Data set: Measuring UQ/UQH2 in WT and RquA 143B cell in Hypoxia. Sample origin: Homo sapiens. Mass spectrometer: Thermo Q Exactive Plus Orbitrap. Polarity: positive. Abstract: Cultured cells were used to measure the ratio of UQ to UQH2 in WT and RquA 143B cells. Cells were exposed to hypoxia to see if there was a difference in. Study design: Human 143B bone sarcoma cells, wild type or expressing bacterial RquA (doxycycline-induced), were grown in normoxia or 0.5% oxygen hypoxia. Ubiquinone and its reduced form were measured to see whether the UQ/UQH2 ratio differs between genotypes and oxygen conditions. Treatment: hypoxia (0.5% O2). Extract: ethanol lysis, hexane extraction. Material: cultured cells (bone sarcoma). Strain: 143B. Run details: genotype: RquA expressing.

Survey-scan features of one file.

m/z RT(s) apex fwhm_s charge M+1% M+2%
906.634 65 8.1e4 3 - - -
850.494 65 5.3e4 2 - - -
755.569 65 3.8e4 1 - - -
662.512 66 3.8e4 2 - - -
843.739 66 6.0e4 2 - - -
761.878 66 4.8e4 3 - - -
640.637 66 3.4e4 8 - - -
890.665 66 4.3e4 2 - - -
831.563 66 4.0e4 7 - - -
768.267 66 4.2e4 1 - - -
747.329 66 4.0e4 1 - - -
765.566 67 7.2e4 1 - - -
805.556 67 4.5e4 3 - - -
858.588 67 1.5e5 2 1 55 -
851.671 67 5.3e4 1 - - -
804.677 67 4.1e4 3 - - -
862.645 67 1.3e5 6 - - -
794.066 67 3.5e4 2 - - -
775.036 67 3.5e4 2 - - -
631.625 67 7.5e4 1 - - -
665.458 67 4.8e4 3 - - -
888.556 67 5.4e4 4 - - -
843.733 67 4.8e4 1 - - -
905.591 68 6.6e4 1 - - -
849.662 68 5.0e4 2 - - -
902.594 68 4.7e4 1 - - -
863.638 68 7.9e4 2 - - -
723.603 68 7.6e4 52 - - -
885.554 68 3.5e4 2 - - -
850.073 68 3.5e4 1 - - -
830.555 68 5.8e4 4 - - -
846.659 69 4.8e4 6 - - -
857.584 69 3.5e4 3 - - -
765.567 69 6.5e4 1 - - -
843.716 69 4.3e4 1 - - -
846.509 69 7.9e4 7 - - -
755.557 69 4.3e4 10 - - -
886.534 69 4.3e4 7 - - -
806.059 69 4.2e4 2 - - -
792.035 69 3.6e4 3 - - -
761.041 69 3.6e4 16 - - -
819.598 69 1.3e5 4 - - -
743.574 69 8.2e4 5 - - -
761.878 69 4.3e4 1 - - -
847.534 69 4.0e4 1 - - -
829.683 70 7.2e4 2 - - -
791.645 70 6.1e4 20 - - -
765.582 70 6.2e4 3 - - -
806.052 70 5.1e4 7 - - -
856.580 70 5.9e4 19 - - -
702.536 70 1.7e5 3 - - -
746.326 70 8.0e4 59 - - -
843.734 70 6.0e4 2 - - -
760.302 70 1.8e5 68 - - -
728.554 70 6.0e4 2 - - -
804.552 70 3.7e4 1 - - -
841.719 70 1.1e5 4 - - -
851.683 70 6.6e4 7 - - -
854.698 70 4.8e4 8 - - -
731.584 70 1.3e5 1 - - -
842.697 71 8.7e4 5 - - -
805.546 71 5.7e4 4 - - -
765.563 71 8.2e4 1 - - -
830.562 71 6.2e4 3 - - -
843.717 71 5.0e4 4 - - -
728.544 71 4.3e4 2 - - -
747.329 71 3.8e4 1 - - -
775.032 71 3.5e4 2 - - -
768.267 71 4.5e4 4 - - -
902.577 71 4.2e4 3 - - -
760.057 71 3.5e4 3 - - -
905.596 71 6.3e4 14 - - -
708.549 71 5.0e4 4 - - -
680.498 71 4.8e4 11 - - -
849.676 71 5.8e4 1 - - -
785.045 71 4.0e4 0 - - -
708.558 72 4.5e4 2 - - -
841.716 72 9.8e4 3 - - -
792.040 72 3.8e4 1 - - -
768.331 72 3.7e4 2 - - -
896.716 72 5.2e4 2 - - -
854.706 72 4.5e4 1 - - -
658.510 73 1.8e5 3 - - -
850.496 73 5.7e4 9 - - -
847.529 73 4.6e4 6 - - -
876.540 73 4.0e4 3 - - -
760.058 73 4.0e4 6 - - -
868.487 73 5.2e4 12 - - -
805.551 73 4.7e4 3 - - -
731.558 73 1.4e5 2 - - -
861.492 73 8.4e4 20 - - -
784.037 73 5.7e4 7 - - -
805.539 73 5.5e4 2 - - -
761.877 73 4.2e4 2 - - -
768.430 73 4.2e4 20 - - -
790.537 73 1.5e5 12 - - -
659.510 73 8.0e4 3 1 31 -
892.670 73 7.0e4 5 1 66 -
728.551 73 5.8e4 3 - - -
830.556 73 4.9e4 5 - - -
842.705 73 7.5e4 1 - - -
647.459 73 1.2e5 1 1 59 -
680.492 73 6.5e4 2 1 42 -
789.052 74 3.7e4 2 - - -
734.355 74 4.0e4 1 - - -
885.547 74 3.5e4 4 - - -
739.552 74 5.4e4 1 - - -
863.641 74 4.0e4 2 - - -
682.473 74 4.4e4 2 1 51 -
846.656 74 4.8e4 3 - - -
920.714 74 4.1e4 38 - - -
828.686 75 1.1e5 47 - - -
841.706 75 9.5e4 1 - - -
804.676 75 4.3e4 1 - - -
625.396 75 1.0e5 1 - - -
739.539 75 6.7e4 2 - - -
843.718 75 4.5e4 2 - - -
906.598 75 3.8e4 3 - - -
848.664 75 1.7e5 13 1 56 -
686.508 75 1.2e5 3 1 43 -
743.578 75 7.8e4 39 - - -
741.535 75 4.6e4 24 - - -
760.218 75 7.4e4 74 - - -
890.664 75 3.7e4 2 - - -
805.561 75 3.6e4 1 - - -
842.694 75 7.9e4 1 - - -
857.578 76 3.6e4 4 - - -
705.605 76 1.5e5 1 - - -
846.528 76 4.7e4 2 - - -
731.593 76 1.5e5 3 - - -
761.877 76 4.2e4 1 - - -
854.697 76 4.2e4 6 - - -
765.557 76 6.5e4 2 - - -
872.704 77 3.4e4 1 - - -
805.605 77 4.0e4 1 - - -
843.737 77 5.3e4 1 - - -
846.670 77 4.1e4 1 - - -
804.582 77 7.8e4 3 - - -
708.552 77 5.1e4 6 - - -
761.216 77 4.4e4 12 - - -
876.547 77 4.2e4 2 - - -
794.059 77 3.9e4 2 - - -
728.549 78 6.2e4 15 - - -
610.592 78 1.1e5 1 - - -
640.638 78 4.3e4 5 - - -
768.267 78 4.2e4 1 - - -
642.656 78 3.9e4 3 - - -
885.547 78 3.6e4 2 - - -
642.479 78 9.3e4 2 1 40 -
886.530 78 3.7e4 3 - - -
731.582 78 1.5e5 1 - - -
890.670 78 3.4e4 3 - - -
705.584 79 1.4e5 1 - - -
767.049 79 3.6e4 3 - - -
851.680 79 6.6e4 7 - - -
731.580 79 1.5e5 10 - - -
765.566 79 7.0e4 4 - - -
600.607 79 4.3e4 8 - - -
841.716 79 1.0e5 4 - - -
606.553 79 5.6e4 37 - - -
857.579 79 3.4e4 1 - - -
705.603 79 1.5e5 2 - - -
849.665 79 6.4e4 4 - - -
876.548 79 3.9e4 1 - - -
792.037 79 3.7e4 4 - - -
829.690 79 6.9e4 18 - - -
843.719 79 4.2e4 1 - - -
831.567 80 3.9e4 2 - - -
886.511 80 4.4e4 1 - - -
789.055 80 3.9e4 1 - - -
768.267 80 4.1e4 2 - - -
842.694 80 9.4e4 6 - - -
843.737 80 6.7e4 3 - - -
846.529 81 4.9e4 1 1 74 -
804.675 81 4.0e4 2 - - -
850.495 81 4.8e4 14 - - -
889.572 81 4.1e4 1 - - -
705.584 81 1.3e5 1 - - -
765.582 81 6.4e4 1 - - -
781.053 81 4.9e4 5 1 56 -
700.528 81 3.6e4 18 - - -
761.878 81 5.6e4 4 - - -
784.041 81 4.0e4 2 - - -
890.667 82 3.4e4 2 - - -
841.714 82 9.7e4 2 - - -
717.563 82 7.8e4 4 - - -
868.485 82 4.2e4 7 - - -
866.673 82 9.4e4 23 - - -
827.692 82 8.7e4 65 - - -
863.652 82 5.6e4 7 - - -
888.559 82 5.1e4 10 - - -
804.672 82 4.4e4 4 - - -
886.535 82 4.1e4 3 - - -
747.330 82 3.5e4 2 - - -
830.693 82 3.4e4 12 - - -
604.528 82 9.2e4 11 - - -
846.657 82 5.1e4 7 - - -
680.492 82 4.0e4 2 1 44 -
790.538 83 1.6e5 9 - - -
851.679 83 7.1e4 4 - - -
